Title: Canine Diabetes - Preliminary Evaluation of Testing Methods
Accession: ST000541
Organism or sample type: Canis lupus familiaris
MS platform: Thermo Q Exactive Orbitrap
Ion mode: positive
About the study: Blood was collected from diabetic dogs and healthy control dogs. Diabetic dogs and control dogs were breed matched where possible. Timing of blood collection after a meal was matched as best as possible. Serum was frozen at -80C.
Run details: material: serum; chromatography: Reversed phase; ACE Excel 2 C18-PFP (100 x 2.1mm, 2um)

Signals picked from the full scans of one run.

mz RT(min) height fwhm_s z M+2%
70.991 16.82 1.7e5 9 - -
699.596 16.82 1.4e5 46 - -
796.623 16.82 1.4e5 130 - -
181.014 16.83 2.8e5 89 - -
138.541 16.83 1.4e5 15 - -
206.140 16.83 1.1e5 49 - -
143.081 16.84 2.8e5 123 - -
442.407 16.84 8.6e4 22 - -
788.610 16.86 8.1e5 141 1 -
807.571 16.86 6.0e5 35 - -
105.953 16.86 7.8e4 31 - -
111.519 16.87 7.8e5 13 - -
248.170 16.87 2.1e5 72 - -
325.936 16.87 1.0e5 43 - -
284.331 16.87 8.1e4 8 - -
145.985 16.88 2.2e5 26 - -
134.032 16.88 1.7e5 25 - -
102.091 16.88 1.1e5 120 - -
131.572 16.88 1.1e5 20 - -
147.983 16.88 9.5e4 23 - -
125.082 16.89 6.5e5 119 1 -
123.091 16.89 4.5e5 27 - -
89.008 16.89 3.0e5 8 - -
111.066 16.89 2.7e5 26 - -
430.378 16.89 2.7e5 46 - -
108.081 16.89 2.6e5 18 - -
102.066 16.89 1.8e5 17 - -
152.046 16.89 1.7e5 19 - -
133.076 16.89 1.7e5 28 - -
137.107 16.89 1.6e5 24 - -
177.113 16.89 1.4e5 97 - -
84.058 16.89 1.3e5 5 - -
147.091 16.89 1.3e5 6 - -
139.097 16.89 1.2e5 11 - -
160.087 16.89 1.2e5 4 - -
230.004 16.89 1.1e5 28 - -
330.203 16.89 1.1e5 28 - -
119.089 16.89 1.1e5 39 - -
162.102 16.89 1.1e5 25 - -
145.076 16.89 8.2e4 3 - -
158.071 16.89 8.0e4 4 - -
102.074 16.91 4.1e5 28 - -
119.060 16.91 2.1e5 78 - -
88.076 16.91 1.9e5 119 - -
174.956 16.91 1.2e5 83 - -
130.533 16.91 9.1e4 21 - -
140.068 16.92 4.0e5 81 - -
143.958 16.92 2.8e5 139 - -
813.684 16.92 1.4e5 51 1 27
422.762 16.92 1.1e5 7 2 -
797.624 16.92 1.0e5 37 - -
746.604 16.92 7.9e4 42 - -
407.747 16.93 3.4e5 14 - -
71.060 16.93 1.5e5 31 - -
106.046 16.93 1.4e5 19 - -
111.987 16.93 1.3e5 17 - -
230.139 16.93 1.3e5 37 - -
353.218 16.93 1.1e5 35 - -
83.040 16.93 8.9e4 8 - -
790.621 16.93 8.8e4 50 - -
102.055 16.93 8.0e4 28 - -
134.529 16.94 4.0e5 32 - -
185.989 16.94 3.2e5 120 - -
141.983 16.94 2.9e5 204 - -
103.955 16.94 1.8e5 28 - -
94.065 16.94 1.8e5 22 - -
408.746 16.94 1.7e5 9 2 -
70.991 16.94 1.6e5 5 - -
145.954 16.94 1.3e5 47 - -
183.010 16.94 1.3e5 21 - -
72.081 16.94 1.1e5 22 - -
217.979 16.94 1.1e5 30 - -
422.264 16.94 9.9e4 40 - -
837.618 16.94 9.0e4 6 - -
420.754 16.96 1.4e5 17 - -
190.978 16.96 1.1e5 45 - -
244.190 16.96 8.8e4 3 - -
226.179 16.96 8.2e4 3 - -
289.177 16.96 8.0e4 38 - -
122.096 16.97 2.4e5 29 - -
780.551 16.98 9.3e5 18 1 -
188.978 16.98 3.2e5 137 - -
756.552 16.98 3.1e5 10 1 -
74.096 16.98 9.1e4 20 - -
83.081 17.01 1.3e5 7 - -
148.087 17.02 9.4e5 7 - -
136.087 17.02 9.1e5 6 1 -
74.060 17.02 7.0e5 31 1 -
160.074 17.02 4.0e5 4 - -
97.052 17.02 3.8e5 4 - -
200.092 17.02 3.7e5 6 - -
138.102 17.02 3.5e5 7 - -
154.097 17.02 3.1e5 6 - -
178.084 17.02 2.9e5 4 - -
135.066 17.02 2.9e5 5 - -
159.066 17.02 2.8e5 8 - -
114.068 17.02 2.4e5 4 - -
181.108 17.02 2.2e5 5 - -
147.066 17.02 2.1e5 7 - -
177.077 17.02 1.7e5 5 - -
175.098 17.02 1.6e5 3 - -
127.086 17.02 1.4e5 12 - -
150.102 17.02 1.3e5 33 - -
86.060 17.02 1.1e5 7 - -
188.093 17.02 1.0e5 4 - -
164.081 17.02 9.2e4 4 - -
115.075 17.02 8.6e4 6 - -
187.097 17.02 8.3e4 4 - -
123.055 17.03 9.9e5 5 - -
97.076 17.03 8.8e5 7 1 11
82.048 17.03 7.4e5 3 - -
165.089 17.03 6.9e5 6 - -
108.056 17.03 5.6e5 4 - -
72.044 17.03 5.3e5 6 - -
152.082 17.03 5.3e5 8 - -
84.044 17.03 3.6e5 8 - -
162.090 17.03 2.5e5 4 - -
141.066 17.03 2.1e5 8 - -
165.077 17.03 2.0e5 5 - -
80.049 17.03 2.0e5 9 - -
150.090 17.03 1.7e5 4 - -
119.081 17.03 1.6e5 22 - -
129.065 17.03 1.3e5 6 - -
141.079 17.03 1.1e5 4 - -
83.080 17.03 1.0e5 10 - -
146.071 17.03 9.7e4 7 - -
233.126 17.03 8.6e4 4 - -
100.063 17.05 8.0e5 4 - -
109.063 17.05 3.9e5 7 - -
136.050 17.05 3.7e5 5 - -
194.116 17.05 3.3e5 5 - -
109.040 17.05 2.5e5 9 - -
166.085 17.05 2.3e5 6 - -
139.074 17.05 2.2e5 5 - -
112.050 17.05 1.5e5 10 - -
72.068 17.05 1.5e5 4 - -
164.106 17.05 1.1e5 4 - -
206.115 17.06 8.7e5 7 1 -
189.113 17.06 3.8e5 7 - -
191.092 17.06 2.9e5 5 - -
100.052 17.06 1.7e5 4 - -
199.085 17.06 1.1e5 8 - -
220.119 17.07 8.0e5 9 1 -
229.131 17.07 6.9e5 7 - -
137.082 17.07 6.7e5 9 1 -
215.116 17.07 4.0e5 6 - -
161.094 17.07 2.0e5 4 - -
225.097 17.07 1.9e5 9 - -
137.094 17.07 1.9e5 11 - -
79.042 17.07 1.8e5 8 - -
108.037 17.07 1.5e5 8 - -
85.052 17.07 1.4e5 9 - -
106.040 17.07 1.1e5 7 - -
81.024 17.07 9.9e4 8 - -
137.058 17.07 9.0e4 9 - -
195.174 17.07 8.0e4 6 - -
122.047 17.08 1.9e5 6 - -
173.082 17.08 1.7e5 9 - -
127.063 17.08 9.7e4 6 - -
115.050 17.09 2.4e5 9 - -
134.060 17.09 9.8e4 8 - -
106.052 17.10 2.4e5 9 - -
82.042 17.10 2.3e5 9 - -
180.089 17.10 2.1e5 9 - -
248.113 17.10 1.5e5 6 - -
175.086 17.10 1.4e5 7 - -
104.037 17.10 1.2e5 6 - -
230.135 17.10 8.9e4 6 - -
243.134 17.11 7.9e5 7 1 -
188.105 17.11 7.4e5 9 - -
190.108 17.11 6.7e5 6 1 -
166.061 17.11 3.1e5 8 - -
168.089 17.11 1.6e5 6 - -
109.101 17.11 1.0e5 11 - -
127.111 17.11 9.7e4 7 - -
177.102 17.13 2.7e5 9 - -
108.040 17.13 1.5e5 8 - -
207.087 17.13 1.3e5 8 - -
81.026 17.13 1.1e5 8 - -
85.065 17.13 8.4e4 6 - -
166.108 17.14 2.3e5 7 - -
148.074 17.14 2.3e5 11 - -
124.076 17.15 2.9e5 7 - -
178.107 17.15 1.0e5 7 - -
125.034 17.15 8.8e4 6 - -
108.056 17.16 6.0e5 5 - -
150.079 17.16 4.5e5 9 1 -
150.066 17.16 3.2e5 12 - -
135.117 17.16 1.3e5 4 - -
162.079 17.17 4.7e5 8 1 -
175.098 17.17 2.2e5 4 - -
135.121 17.17 2.2e5 7 - -
135.035 17.19 1.2e5 10 - -
153.077 17.19 8.5e4 5 - -
86.023 17.29 8.6e4 4 - -
86.023 17.38 2.6e5 5 - -
